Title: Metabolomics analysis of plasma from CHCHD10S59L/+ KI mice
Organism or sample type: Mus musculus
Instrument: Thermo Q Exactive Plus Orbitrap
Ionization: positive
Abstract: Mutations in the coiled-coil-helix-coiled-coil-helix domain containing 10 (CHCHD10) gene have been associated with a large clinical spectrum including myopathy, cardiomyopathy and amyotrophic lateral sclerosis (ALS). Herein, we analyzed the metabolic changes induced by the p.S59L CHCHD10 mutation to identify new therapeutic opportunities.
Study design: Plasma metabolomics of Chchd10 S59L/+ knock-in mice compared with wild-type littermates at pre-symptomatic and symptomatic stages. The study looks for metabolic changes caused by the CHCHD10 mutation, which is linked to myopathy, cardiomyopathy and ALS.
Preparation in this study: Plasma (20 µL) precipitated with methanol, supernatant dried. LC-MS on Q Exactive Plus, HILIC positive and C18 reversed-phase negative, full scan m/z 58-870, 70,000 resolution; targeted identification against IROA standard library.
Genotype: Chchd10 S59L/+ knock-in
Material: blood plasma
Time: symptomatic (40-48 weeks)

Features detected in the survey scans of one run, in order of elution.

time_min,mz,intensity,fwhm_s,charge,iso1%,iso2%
1.85,326.253,6.2e5,1,-,-,-
1.85,269.096,8.1e5,6,1,13,-
1.86,115.051,1.8e6,3,-,-,-
1.86,90.056,7.1e5,3,-,-,-
1.86,759.516,6.6e5,5,1,55,18
1.86,262.102,5.1e5,3,1,20,-
1.86,133.061,9.3e5,2,-,-,-
1.87,205.134,5.8e5,6,-,-,-
1.87,123.100,3.8e5,25,-,-,-
1.87,93.045,3.2e5,4,-,-,-
1.88,142.123,2.2e6,1,-,-,-
1.88,188.129,1.9e6,1,-,-,-
1.88,485.291,1.6e6,1,1,34,-
1.88,124.113,1.6e6,1,-,-,-
1.88,280.264,1.6e6,1,1,20,-
1.88,210.161,1.3e6,1,-,-,-
1.88,139.123,1.1e6,2,-,-,-
1.88,341.244,1.0e6,1,-,-,-
1.88,125.097,8.6e5,2,-,-,-
1.88,369.353,8.0e5,1,-,-,-
1.88,153.091,7.6e5,1,-,-,-
1.88,502.318,7.2e5,2,-,-,-
1.88,298.275,7.1e5,1,-,-,-
1.88,167.155,6.7e5,2,-,-,-
1.88,294.244,6.3e5,1,-,-,-
1.88,338.342,6.0e5,1,-,-,-
1.88,107.086,5.9e5,1,-,-,-
1.88,308.223,5.8e5,1,-,-,-
1.88,152.107,5.6e5,2,-,-,-
1.88,135.081,5.2e5,1,-,-,-
1.88,279.233,5.1e5,1,-,-,-
1.88,310.238,4.9e5,2,-,-,-
1.88,376.260,4.4e5,1,-,-,-
1.88,324.265,4.1e5,2,-,-,-
1.88,133.102,3.3e5,2,-,-,-
1.88,292.228,2.9e5,2,-,-,-
1.89,104.108,1.2e6,2,-,-,-
1.89,86.097,6.9e5,1,-,-,-
1.89,195.123,2.0e6,6,1,9,-
1.89,62.038,4.7e5,1,-,-,-
1.90,220.097,1.2e6,5,1,16,-
1.90,61.045,6.8e5,6,-,-,-
1.90,61.035,5.7e5,2,-,-,-
1.90,328.386,5.0e5,3,-,-,-
1.90,519.490,4.4e5,3,-,-,-
1.90,251.122,4.0e5,4,-,-,-
1.91,444.058,2.2e6,9,-,-,-
1.91,499.058,1.8e6,4,-,-,-
1.91,448.052,1.6e6,9,-,-,-
1.91,713.070,1.6e6,9,1,13,92
1.91,501.055,1.5e6,4,-,-,-
1.91,711.073,1.4e6,9,1,18,-
1.91,497.061,1.2e6,4,-,-,-
1.91,342.045,1.0e6,9,-,-,-
1.91,391.055,8.6e5,9,-,-,-
1.91,285.048,8.4e5,10,-,-,-
1.91,717.064,7.6e5,9,-,-,-
1.91,709.076,7.3e5,9,-,-,-
1.91,393.052,7.3e5,9,-,-,-
1.91,450.049,6.5e5,9,-,-,-
1.91,503.052,5.9e5,4,-,-,-
1.91,283.051,5.5e5,9,-,-,-
1.91,495.064,4.5e5,4,-,-,-
1.91,181.038,3.8e5,9,-,-,-
1.91,389.057,3.2e5,11,-,-,-
1.91,719.061,3.1e5,10,-,-,-
1.91,344.042,2.9e5,7,-,-,-
1.92,336.054,1.4e6,9,-,-,-
1.92,179.041,1.2e6,9,-,-,-
1.92,177.044,1.2e6,9,-,-,-
1.92,442.061,9.2e5,8,-,-,-
1.92,287.045,6.0e5,10,-,-,-
1.92,395.049,4.1e5,11,-,-,-
1.93,102.067,9.5e5,5,-,-,-
1.93,62.038,9.6e5,4,-,-,-
1.94,309.112,5.2e5,2,-,-,-
1.94,230.139,4.1e5,5,-,-,-
1.94,87.056,3.0e5,3,-,-,-
1.94,130.062,8.2e5,4,-,-,-
1.94,154.061,3.0e5,6,-,-,-
1.95,169.036,2.1e6,1,1,5,-
1.95,173.067,1.7e6,3,-,-,-
1.95,62.044,1.2e6,5,-,-,-
1.95,461.133,6.3e5,4,1,23,29
1.95,438.298,4.9e5,8,1,27,-
1.95,268.074,4.7e5,4,-,-,-
1.95,138.055,3.6e5,5,-,-,-
1.95,270.054,3.4e5,2,-,-,-
1.95,436.284,3.0e5,2,-,-,-
1.95,112.051,3.0e5,6,-,-,-
1.95,343.116,5.5e5,3,-,-,-
1.95,253.094,5.2e5,6,-,-,-
1.95,179.026,3.2e5,4,-,-,-
1.95,63.045,3.0e5,5,-,-,-
1.96,191.107,1.7e6,5,-,-,-
1.96,177.047,8.5e5,5,-,-,-
1.96,434.268,6.0e5,3,1,30,-
1.96,209.118,5.1e5,5,-,-,-
1.96,168.139,4.3e5,4,-,-,-
1.96,163.031,3.4e5,6,-,-,-
1.96,172.097,1.8e6,4,1,11,-
1.96,320.138,1.7e6,3,1,14,31
1.96,185.165,1.0e6,5,-,-,-
1.96,205.042,1.0e6,6,1,16,34
1.96,133.076,6.4e5,11,-,-,-
1.97,365.164,1.4e6,3,1,22,32
1.97,309.218,9.9e5,5,1,19,-
1.97,173.129,6.1e5,5,-,-,-
1.97,325.213,6.0e5,13,1,26,-
1.97,337.213,3.1e5,5,-,-,-
1.97,362.255,3.0e5,5,-,-,-
1.97,323.234,1.6e6,6,1,16,-
1.97,327.229,1.2e6,6,1,20,-
1.97,294.244,5.0e5,1,-,-,-
1.97,308.223,4.5e5,1,-,-,-
1.97,341.317,4.0e5,2,-,-,-
1.97,373.234,3.6e5,5,-,-,-
1.97,493.376,3.4e5,3,1,42,-
1.97,297.218,2.9e5,3,-,-,-
1.98,340.260,1.2e6,6,1,20,-
1.98,410.268,9.4e5,2,1,27,-
1.98,329.244,7.5e5,6,-,-,-
1.98,393.241,5.3e5,3,1,19,-
1.98,228.171,5.2e5,4,-,-,-
1.98,509.824,4.7e5,4,1,34,-
1.98,510.355,3.4e5,4,-,-,-
1.98,550.851,6.4e5,4,1,35,-
1.98,513.819,3.4e5,3,-,-,-
1.98,527.834,3.4e5,3,-,-,-
1.98,573.360,3.2e5,5,-,-,-
1.98,313.213,3.7e5,4,-,-,-
1.98,195.057,3.2e5,29,-,-,-
1.99,236.092,7.4e5,4,1,14,-
1.99,321.218,7.2e5,10,1,25,-
1.99,358.243,5.2e5,4,-,-,-
1.99,258.171,4.6e5,5,-,-,-
1.99,422.155,2.9e5,5,-,-,-
1.99,339.229,1.9e6,8,1,19,-
1.99,156.102,1.2e6,11,-,-,-
1.99,280.264,1.2e6,1,-,-,-
1.99,341.245,1.1e6,6,-,-,-
1.99,104.108,9.0e5,1,-,-,-
1.99,370.308,8.3e5,1,-,-,-
1.99,485.291,8.2e5,2,1,38,-
1.99,530.349,7.2e5,2,-,-,-
1.99,111.092,6.2e5,1,-,-,-
1.99,86.097,5.4e5,2,-,-,-
1.99,125.097,5.2e5,9,-,-,-
1.99,231.106,5.1e5,6,-,-,-
1.99,338.343,4.7e5,1,-,-,-
1.99,298.275,4.1e5,2,-,-,-
1.99,310.239,4.1e5,3,-,-,-
2.00,186.113,4.3e5,5,-,-,-
2.00,214.145,8.1e5,3,-,-,-
2.00,295.202,2.9e5,6,-,-,-
2.01,509.371,6.5e5,9,-,-,-
2.01,355.224,3.2e5,8,-,-,-
2.02,256.074,3.2e5,5,-,-,-
2.02,285.084,6.7e5,5,1,18,-
2.02,476.350,5.3e5,7,1,36,-
2.02,194.118,4.8e5,2,-,-,-
2.02,233.150,3.0e5,4,-,-,-
2.02,291.244,3.6e5,11,-,-,-
2.03,247.014,1.6e6,4,1,6,-
2.03,336.229,1.4e6,11,1,20,-
2.03,332.332,7.6e5,5,-,-,-
2.03,156.110,4.0e5,11,-,-,-
2.03,273.145,3.7e5,4,-,-,-
2.03,343.224,3.2e5,10,-,-,-
2.04,173.118,1.1e6,11,-,-,-
2.04,221.034,4.4e5,4,-,-,-
2.04,429.222,3.9e5,5,1,28,-
2.04,72.045,4.3e5,4,-,-,-
2.05,264.040,1.1e6,4,-,-,-
2.05,143.082,7.0e5,5,-,-,-
2.05,245.150,3.0e5,5,-,-,-
2.05,236.084,1.6e6,6,1,21,34
2.05,119.086,1.3e6,4,-,-,-
2.05,227.176,8.3e5,6,-,-,-
2.05,217.192,4.3e5,11,-,-,-
2.06,270.122,1.0e6,1,-,-,-
2.06,210.090,6.5e5,1,-,-,-
2.06,252.112,5.2e5,2,-,-,-
2.06,153.139,3.0e5,7,-,-,-
2.06,118.066,9.5e5,12,-,-,-
2.06,67.055,6.1e5,7,-,-,-
2.06,240.171,6.9e5,8,1,20,-
2.06,247.101,3.6e5,6,-,-,-
2.06,108.081,3.0e5,13,-,-,-
2.06,93.071,2.9e5,7,-,-,-
2.07,136.112,2.1e6,9,-,-,-
2.07,198.132,1.2e6,7,-,-,-
2.07,655.500,6.7e5,5,-,-,-
2.07,634.946,4.2e5,7,-,-,-
2.07,433.128,3.5e5,5,-,-,-
2.07,189.058,3.1e5,6,-,-,-
2.07,126.128,1.0e6,8,1,9,-
2.07,368.275,5.8e5,7,-,-,-
2.08,259.130,1.4e6,5,-,-,-
2.08,449.286,3.7e5,5,-,-,-
2.08,467.296,3.2e5,3,-,-,-
2.08,180.102,2.0e6,7,1,11,-
2.08,172.147,8.6e5,7,-,-,-
2.08,184.986,4.6e5,33,-,-,-
2.09,236.138,1.1e6,7,-,-,-
2.09,254.148,1.9e6,7,1,14,-
2.09,194.115,1.4e6,6,1,12,-
2.09,427.304,7.4e5,5,-,-,-
2.09,67.055,4.9e5,5,-,-,-
2.09,656.503,3.3e5,4,-,-,-
2.09,110.097,3.0e5,7,-,-,-
2.10,215.153,8.9e5,7,-,-,-
2.10,177.091,5.8e5,6,-,-,-
2.10,212.129,5.3e5,6,-,-,-
2.10,111.081,4.5e5,9,-,-,-
2.10,238.100,4.0e5,11,-,-,-
2.10,158.154,7.7e5,27,-,-,-
2.10,272.161,5.2e5,5,-,-,-
2.10,480.279,4.1e5,8,1,37,-
2.10,119.086,1.4e6,3,-,-,-
2.10,152.107,5.2e5,8,-,-,-
2.12,160.097,1.3e6,8,1,8,24
2.12,129.066,1.3e6,4,-,-,-
2.12,256.176,9.6e5,5,1,18,-
2.12,142.087,4.2e5,5,-,-,-
2.12,304.301,1.7e6,5,1,23,-
2.13,284.208,6.4e5,6,-,-,-
2.13,163.076,6.2e5,8,-,-,-
2.13,133.086,3.3e5,6,-,-,-
2.13,168.066,3.5e5,7,-,-,-
2.14,296.259,1.5e6,1,1,19,-
2.14,311.234,1.4e6,1,1,16,-
2.14,188.129,9.4e5,2,-,-,-
2.14,104.108,7.0e5,1,-,-,-
2.14,153.091,5.8e5,1,-,-,-
2.14,370.307,4.8e5,2,-,-,-
2.14,150.055,4.4e5,7,-,-,-
2.14,324.265,3.9e5,1,-,-,-
2.14,86.097,3.8e5,1,-,-,-
2.14,135.081,3.3e5,6,-,-,-
2.14,204.070,3.1e5,4,-,-,-
2.14,301.177,2.1e6,6,1,15,-
2.14,115.051,8.9e5,5,-,-,-
2.14,216.124,4.1e5,4,-,-,-
2.15,346.235,3.3e5,6,-,-,-
2.15,225.160,4.2e5,10,-,-,-
2.15,273.181,3.4e5,7,-,-,-
2.15,151.097,3.3e5,26,-,-,-
2.15,403.206,3.2e5,4,1,22,-
2.15,326.379,1.3e6,3,1,25,-
2.17,83.061,1.4e6,18,-,-,-
2.17,266.114,7.5e5,4,-,-,-
2.17,471.269,3.4e5,6,1,37,-
2.18,243.171,3.7e5,8,-,-,-
2.18,427.118,3.6e5,5,1,19,-
2.18,265.101,2.1e6,7,1,14,-
2.18,595.875,3.2e5,7,-,-,-
2.19,443.296,4.6e5,5,-,-,-
2.19,88.076,1.7e6,41,-,-,-
2.19,151.062,7.1e5,7,-,-,-
2.20,442.292,1.8e6,6,-,-,-
2.20,159.121,6.6e5,6,-,-,-
2.20,198.110,5.4e5,5,-,-,-
2.20,159.102,5.1e5,6,-,-,-
2.21,595.373,3.8e5,6,1,41,-
2.23,108.045,8.5e5,4,-,-,-
2.24,178.090,3.9e5,5,-,-,-
2.24,256.105,3.5e5,4,-,-,-
2.24,239.078,5.2e5,4,-,-,-
2.24,417.258,3.1e5,5,1,42,-
2.25,114.092,1.0e6,15,-,-,-
2.25,177.066,6.3e5,5,-,-,-
2.25,285.218,7.2e5,22,-,-,-
2.27,166.087,7.0e5,11,-,-,-
2.28,109.032,5.0e5,5,-,-,-
2.28,183.113,2.1e6,6,1,10,-
2.28,95.086,1.3e6,23,-,-,-
2.28,207.150,1.3e6,7,-,-,-
2.28,123.081,6.9e5,12,-,-,-
2.28,141.111,6.0e5,6,-,-,-
2.28,185.165,4.8e5,6,1,13,-
2.29,158.137,1.4e6,6,-,-,-
2.29,112.113,7.1e5,6,-,-,-
2.31,268.105,3.3e5,6,-,-,-
2.31,647.476,4.4e5,12,-,-,-
2.31,416.148,3.8e5,8,-,-,-
2.32,130.159,3.9e5,30,-,-,-
2.32,259.166,1.9e6,6,1,14,-
2.33,283.112,2.1e6,10,1,15,-
2.33,242.139,2.0e6,7,-,-,-
2.33,403.366,1.0e6,5,1,26,-
2.33,378.165,9.0e5,4,1,32,-
2.33,356.255,8.1e5,9,1,26,-
2.33,417.381,6.3e5,7,1,32,-
2.33,385.355,4.7e5,5,1,26,-
2.33,344.215,1.1e6,5,1,27,32
2.34,403.206,6.9e5,7,1,27,-
2.35,269.089,6.4e5,8,1,17,-
2.35,223.145,4.4e5,8,-,-,-
2.35,180.100,8.2e5,3,-,-,-
2.35,230.139,8.0e5,7,-,-,-
2.36,240.132,8.3e5,4,-,-,-
2.37,200.238,9.7e5,20,-,-,-
2.37,222.122,8.2e5,4,1,9,-
2.37,254.187,3.9e5,10,-,-,-
2.38,254.148,1.0e6,4,1,12,-
2.38,417.222,9.3e5,7,-,-,-
2.38,194.115,6.4e5,3,-,-,-
2.38,430.365,4.7e5,3,-,-,-
2.38,402.186,3.5e5,4,-,-,-
2.38,391.206,3.1e5,10,-,-,-
2.38,236.137,1.0e6,5,1,11,-
2.38,228.123,4.5e5,3,-,-,-
2.38,293.096,3.4e5,6,-,-,-
2.38,300.202,1.5e6,6,-,-,-
2.38,291.071,5.3e5,4,-,-,-
2.39,368.426,1.4e6,4,1,26,-
2.39,468.227,1.0e6,3,1,24,32
2.39,267.132,1.1e6,3,1,14,-
2.39,454.068,4.5e5,5,-,-,-
2.39,264.121,4.3e5,4,-,-,-
2.40,416.201,8.8e5,4,1,21,-
2.40,390.222,6.9e5,7,-,-,-
2.40,438.094,1.5e6,4,-,-,-
2.40,504.835,5.3e5,10,-,-,-
2.41,264.108,9.0e5,6,-,-,-
2.41,430.225,7.8e5,4,-,-,-
2.41,440.091,6.6e5,3,-,-,-
2.41,432.241,4.3e5,5,-,-,-
2.41,418.225,2.9e5,10,-,-,-
2.41,398.101,9.2e5,5,-,-,-
2.41,257.114,6.6e5,5,-,-,-
2.41,359.189,6.0e5,6,-,-,-
2.41,153.028,3.5e5,6,-,-,-
2.41,287.161,2.9e5,8,-,-,-
2.42,115.054,8.5e5,9,-,-,-
2.42,282.090,6.4e5,5,-,-,-
2.42,190.050,4.6e5,7,-,-,-
2.42,151.031,1.2e6,8,-,-,-
2.42,165.028,1.1e6,8,-,-,-
2.42,141.010,1.1e6,3,-,-,-
2.42,71.086,9.2e5,9,-,-,-
2.42,314.197,6.0e5,4,-,-,-
2.42,578.871,6.0e5,6,-,-,-
2.42,153.070,5.3e5,7,-,-,-
2.42,222.069,5.3e5,5,-,-,-
2.42,129.070,5.0e5,8,-,-,-
2.42,146.981,4.5e5,13,-,-,-
2.42,439.097,4.4e5,4,-,-,-
2.42,284.087,3.5e5,3,-,-,-
2.42,174.954,3.2e5,7,-,-,-
2.42,226.170,3.1e5,5,-,-,-
2.42,331.187,3.0e5,4,-,-,-
2.42,298.115,1.2e6,5,1,16,-
2.42,233.983,1.1e6,13,-,-,-
2.42,74.097,1.0e6,8,-,-,-
2.42,74.061,8.6e5,152,-,-,-
2.42,527.851,6.9e5,24,1,32,-
2.42,217.061,5.9e5,2,-,-,-
2.42,141.984,3.1e5,7,-,-,-
2.43,208.070,1.8e6,10,-,-,-
2.43,166.073,1.5e6,5,-,-,-
2.43,244.080,1.0e6,5,-,-,-
2.43,315.192,7.7e5,6,-,-,-
2.43,138.011,4.4e5,6,-,-,-
2.43,471.269,4.2e5,6,-,-,-
2.43,165.047,1.4e6,9,-,-,-
2.43,167.008,7.1e5,8,-,-,-
2.43,67.055,4.5e5,4,-,-,-
2.43,154.078,4.0e5,8,-,-,-
2.44,191.044,9.7e5,8,-,-,-
2.44,141.010,8.0e5,7,-,-,-
2.44,235.072,4.9e5,4,-,-,-
2.44,131.930,4.7e5,6,-,-,-
2.44,162.055,3.4e5,5,-,-,-
2.44,99.000,3.4e5,4,-,-,-
2.44,344.194,2.9e5,6,-,-,-
2.44,116.062,5.2e5,4,-,-,-
2.44,143.086,3.9e5,4,-,-,-
2.45,168.039,8.6e5,9,-,-,-
2.45,138.995,8.0e5,9,-,-,-
2.45,164.035,4.4e5,4,-,-,-
2.45,89.039,3.7e5,3,-,-,-
2.45,143.008,3.5e5,5,-,-,-
2.45,409.190,2.9e5,11,-,-,-
2.45,180.102,3.2e5,4,-,-,-
2.46,128.016,1.3e6,9,-,-,-
2.46,97.029,6.1e5,7,-,-,-
2.46,73.029,3.7e5,16,-,-,-
2.46,617.888,3.3e5,3,-,-,-
2.46,119.090,3.0e5,13,-,-,-
2.46,177.047,4.0e5,7,-,-,-
2.46,113.133,3.7e5,3,-,-,-
2.47,195.993,4.4e5,12,-,-,-
2.47,113.964,3.7e5,11,-,-,-
2.47,299.063,3.3e5,6,-,-,-
2.47,138.092,3.2e5,5,-,-,-
2.47,224.049,1.6e6,4,-,-,-
2.47,172.957,9.9e5,5,-,-,-
2.47,139.988,6.5e5,20,-,-,-
